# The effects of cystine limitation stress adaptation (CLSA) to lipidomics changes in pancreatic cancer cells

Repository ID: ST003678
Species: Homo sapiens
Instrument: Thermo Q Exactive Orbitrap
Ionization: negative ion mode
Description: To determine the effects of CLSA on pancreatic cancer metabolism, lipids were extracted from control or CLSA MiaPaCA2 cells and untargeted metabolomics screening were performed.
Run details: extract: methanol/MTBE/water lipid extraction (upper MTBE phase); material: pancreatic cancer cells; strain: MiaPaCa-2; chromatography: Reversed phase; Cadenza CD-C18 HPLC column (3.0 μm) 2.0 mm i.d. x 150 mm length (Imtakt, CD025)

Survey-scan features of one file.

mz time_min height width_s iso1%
241.218 5.73 5.6e4 12 -
727.342 5.76 8.4e4 12 -
371.135 5.76 7.1e4 17 -
371.097 5.76 6.7e4 32 -
447.150 5.76 6.2e4 27 -
489.323 5.82 2.4e5 18 41
594.340 5.82 1.1e5 13 -
298.247 5.82 8.3e4 23 -
473.165 5.82 6.6e4 41 -
466.330 5.82 6.1e4 11 -
189.922 5.85 1.0e5 46 -
589.251 5.85 6.0e4 30 -
219.103 5.89 7.3e4 18 -
274.138 5.89 6.0e4 27 -
457.318 5.91 1.9e5 18 -
395.281 5.91 1.3e5 12 -
575.273 5.91 7.9e4 10 -
552.367 5.94 3.1e5 16 30
335.227 5.94 1.3e5 25 -
443.302 5.94 8.3e4 17 -
519.208 5.94 6.3e4 33 -
255.027 5.94 5.7e4 16 -
258.106 6.01 5.6e4 12 -
425.292 6.05 4.5e5 17 24
462.300 6.05 2.6e5 19 24
387.276 6.05 1.8e5 19 -
550.351 6.05 1.0e5 19 -
420.152 6.05 9.4e4 9 -
563.236 6.05 6.9e4 55 -
517.192 6.05 5.9e4 19 -
327.233 6.09 6.4e5 17 23
554.348 6.09 9.7e4 17 30
163.041 6.09 7.7e4 11 -
427.159 6.09 5.8e4 19 -
437.024 6.09 5.7e4 25 -
146.940 6.13 9.4e4 26 -
362.155 6.13 6.7e4 13 -
174.086 6.13 6.4e4 57 -
373.239 6.13 6.4e4 11 -
545.223 6.15 7.5e4 25 -
